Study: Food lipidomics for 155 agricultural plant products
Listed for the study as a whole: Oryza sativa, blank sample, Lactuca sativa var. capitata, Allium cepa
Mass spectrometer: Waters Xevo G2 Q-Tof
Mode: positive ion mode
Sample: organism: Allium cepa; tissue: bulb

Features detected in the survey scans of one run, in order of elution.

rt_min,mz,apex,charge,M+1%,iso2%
7.00,279.098,3.5e2,-,-,-
7.01,129.103,4.9e2,-,-,-
7.01,338.346,3.5e2,-,-,-
7.01,170.132,8.1e2,-,-,-
7.01,727.627,6.7e2,1,53,-
7.01,618.522,2.9e2,-,-,-
7.01,846.296,5.4e2,-,-,-
7.02,690.504,4.7e2,-,-,-
7.02,872.608,4.5e2,-,-,-
7.02,712.491,4.4e2,-,-,-
7.02,872.643,4.6e2,-,-,-
7.02,171.153,3.6e2,-,-,-
7.03,207.162,3.5e2,-,-,-
7.03,338.336,3.9e2,-,-,-
7.03,713.651,3.2e2,-,-,-
7.04,759.579,3.9e2,-,-,-
7.04,118.086,3.3e2,-,-,-
7.04,758.558,5.5e2,-,-,-
7.04,715.525,3.5e2,-,-,-
7.04,671.457,2.8e2,-,-,-
7.04,149.932,1.0e3,-,-,-
7.04,688.493,6.7e2,-,-,-
7.04,171.147,4.8e2,-,-,-
7.04,763.680,4.6e2,-,-,-
7.04,714.496,3.8e2,-,-,-
7.05,727.617,4.9e2,-,-,-
7.05,1038.854,3.9e2,1,52,-
7.05,712.680,3.6e2,-,-,-
7.05,687.627,3.4e2,-,-,-
7.06,279.160,4.5e2,-,-,-
7.06,207.157,4.4e2,-,-,-
7.06,713.662,4.1e2,-,-,-
7.06,873.659,2.8e2,-,-,-
7.07,241.203,4.7e2,-,-,-
7.07,712.475,4.6e2,-,-,-
7.07,1467.956,2.8e2,-,-,-
7.07,602.550,2.8e2,-,-,-
7.08,913.766,4.9e2,1,34,-
7.08,814.645,3.0e2,-,-,-
7.09,1467.010,9.1e2,1,74,-
7.09,688.503,5.1e2,-,-,-
7.09,1471.944,4.2e2,-,-,-
7.09,712.492,3.7e2,-,-,-
7.09,813.659,9.4e2,-,-,-
7.09,338.342,6.0e2,-,-,-
7.09,1449.984,4.7e2,1,73,-
7.10,190.961,9.0e2,-,-,-
7.10,118.086,3.7e2,-,-,-
7.10,751.636,7.9e2,-,-,-
7.10,714.509,5.5e2,-,-,-
7.10,1083.899,3.9e2,-,-,-
7.11,769.680,5.6e2,-,-,-
7.11,573.489,3.1e2,-,-,-
7.12,784.590,3.2e2,-,-,-
7.12,711.487,2.9e2,-,-,-
7.12,758.568,9.0e2,-,-,-
7.12,859.556,6.5e2,-,-,-
7.12,199.172,4.2e2,-,-,-
7.12,749.621,2.8e2,-,-,-
7.13,768.672,6.0e2,-,-,-
7.13,118.089,4.8e2,-,-,-
7.13,1077.858,3.6e2,-,-,-
7.13,714.493,3.9e2,-,-,-
7.13,125.108,2.8e2,-,-,-
7.14,890.724,1.0e3,-,-,-
7.14,857.539,7.9e2,1,62,78
7.14,768.661,7.8e2,-,-,-
7.14,1086.837,5.1e2,-,-,-
7.14,860.525,4.0e2,-,-,-
7.14,1471.986,3.6e2,1,93,-
7.14,750.628,9.1e2,-,-,-
7.14,759.552,4.9e2,-,-,-
7.14,1086.862,4.4e2,-,-,-
7.14,888.741,3.8e2,-,-,-
7.14,710.480,3.7e2,-,-,-
7.14,279.163,3.7e2,-,-,-
7.14,397.384,3.3e2,-,-,-
7.14,689.480,2.9e2,-,-,-
7.15,857.522,6.7e2,1,74,-
7.15,241.206,4.8e2,-,-,-
7.15,738.671,3.8e2,-,-,-
7.15,339.346,3.1e2,-,-,-
7.15,808.684,3.0e2,-,-,-
7.15,188.962,5.9e2,-,-,-
7.15,752.664,3.3e2,-,-,-
7.16,932.768,3.0e2,-,-,-
7.16,1081.881,9.1e2,1,79,-
7.16,872.653,4.8e2,-,-,-
7.16,751.622,3.5e2,-,-,-
7.16,1081.924,3.0e2,-,-,-
7.16,688.484,9.0e2,-,-,-
7.16,871.558,6.6e2,-,-,-
7.16,891.728,6.2e2,1,69,-
7.17,1087.847,4.7e2,-,-,-
7.17,716.516,4.2e2,-,-,-
7.17,784.571,3.9e2,-,-,-
7.17,1091.889,3.8e2,-,-,-
7.17,129.101,6.2e2,-,-,-
7.17,1066.860,5.1e2,-,-,-
7.17,188.951,5.0e2,-,-,-
7.17,199.170,3.9e2,-,-,-
7.18,1471.953,3.3e2,-,-,-
7.19,188.956,7.0e2,-,-,-
7.19,758.563,6.9e2,-,-,-
7.19,1123.930,3.1e2,-,-,-
7.19,419.314,2.9e2,-,-,-
7.19,758.570,9.1e2,-,-,-
7.19,888.782,7.7e2,-,-,-
7.19,170.126,7.1e2,-,-,-
7.19,167.029,3.5e2,-,-,-
7.19,691.507,2.8e2,-,-,-
7.20,759.568,9.1e2,-,-,-
7.20,129.095,4.0e2,-,-,-
7.21,888.772,5.6e2,-,-,-
7.21,1468.048,5.3e2,-,-,-
7.21,1469.005,5.1e2,-,-,-
7.21,870.688,5.2e2,-,-,-
7.21,885.764,3.7e2,-,-,-
7.21,111.090,3.6e2,-,-,-
7.21,1449.971,3.4e2,-,-,-
7.22,188.959,7.5e2,-,-,-
7.22,924.801,4.2e2,-,-,-
7.22,864.708,4.1e2,-,-,-
7.22,575.502,3.6e2,-,-,-
7.22,716.513,5.0e2,-,-,-
7.22,737.678,4.0e2,-,-,-
7.22,888.681,3.3e2,-,-,-
7.22,784.577,2.8e2,-,-,-
7.22,972.603,9.1e2,-,-,-
7.22,279.159,4.2e2,-,-,-
7.22,130.050,3.4e2,-,-,-
7.22,872.628,2.9e2,-,-,-
7.23,688.496,7.9e2,-,-,-
7.23,698.676,4.9e2,-,-,-
7.23,924.761,3.6e2,-,-,-
7.23,1066.861,3.4e2,-,-,-
7.23,782.571,8.4e2,-,-,-
7.23,392.283,5.7e2,-,-,-
7.23,880.720,4.4e2,-,-,-
7.23,736.681,4.4e2,-,-,-
7.23,169.135,3.0e2,-,-,-
7.23,397.392,2.9e2,-,-,-
7.24,923.741,3.6e2,-,-,-
7.24,129.102,5.0e2,-,-,-
7.25,887.694,5.2e2,-,-,-
7.26,782.561,9.4e2,-,-,-
7.26,171.152,4.6e2,-,-,-
7.26,631.554,3.3e2,-,-,-
7.26,884.746,9.1e2,-,-,-
7.27,1469.047,3.4e2,-,-,-
7.27,693.455,3.2e2,-,-,-
7.27,752.684,3.1e2,-,-,-
7.27,1468.021,5.5e2,-,-,-
7.27,712.480,3.7e2,-,-,-
7.28,1108.905,9.4e2,-,-,-
7.28,338.344,4.7e2,-,-,-
7.28,167.035,4.5e2,-,-,-
7.28,981.290,4.1e2,-,-,-
7.28,710.641,5.6e2,-,-,-
7.28,1449.973,3.4e2,-,-,-
7.28,171.132,2.8e2,-,-,-
7.29,883.754,7.8e2,-,-,-
7.29,982.281,3.1e2,-,-,-
7.29,601.524,2.9e2,-,-,-
7.29,687.645,2.8e2,-,-,-
7.29,1471.965,4.5e2,-,-,-
7.29,207.157,3.9e2,-,-,-
7.29,1450.994,3.2e2,-,-,-
7.29,688.495,8.1e2,-,-,-
7.29,689.467,5.1e2,-,-,-
7.29,980.286,4.5e2,-,-,-
7.29,783.562,4.0e2,-,-,-
7.29,740.689,3.9e2,-,-,-
7.30,573.488,2.8e2,-,-,-
7.30,725.688,7.9e2,1,40,-
7.30,1112.870,6.0e2,-,-,-
7.31,1107.921,1.1e3,-,-,-
7.31,1109.912,5.4e2,-,-,-
7.31,866.715,5.8e2,-,-,-
7.31,338.337,5.5e2,-,-,-
7.31,1109.899,3.4e2,-,-,-
7.32,147.932,1.0e3,-,-,-
7.32,752.675,6.1e2,-,-,-
7.32,1467.988,4.7e2,-,-,-
7.32,1114.840,4.4e2,-,-,-
7.32,740.676,2.8e2,-,-,-
7.32,758.554,7.1e2,-,-,-
7.32,782.567,7.0e2,-,-,-
7.32,1470.021,5.2e2,-,-,-
7.32,118.085,3.6e2,-,-,-
7.32,671.455,4.0e2,-,-,-
7.33,866.702,4.3e2,-,-,-
7.33,1078.887,4.6e2,-,-,-
7.33,689.480,4.4e2,-,-,-
7.33,712.492,3.5e2,-,-,-
7.33,765.701,2.9e2,-,-,-
7.34,149.024,9.5e2,-,-,-
7.34,783.574,4.9e2,-,-,-
7.34,725.658,2.9e2,-,-,-
7.34,1468.010,5.2e2,1,86,-
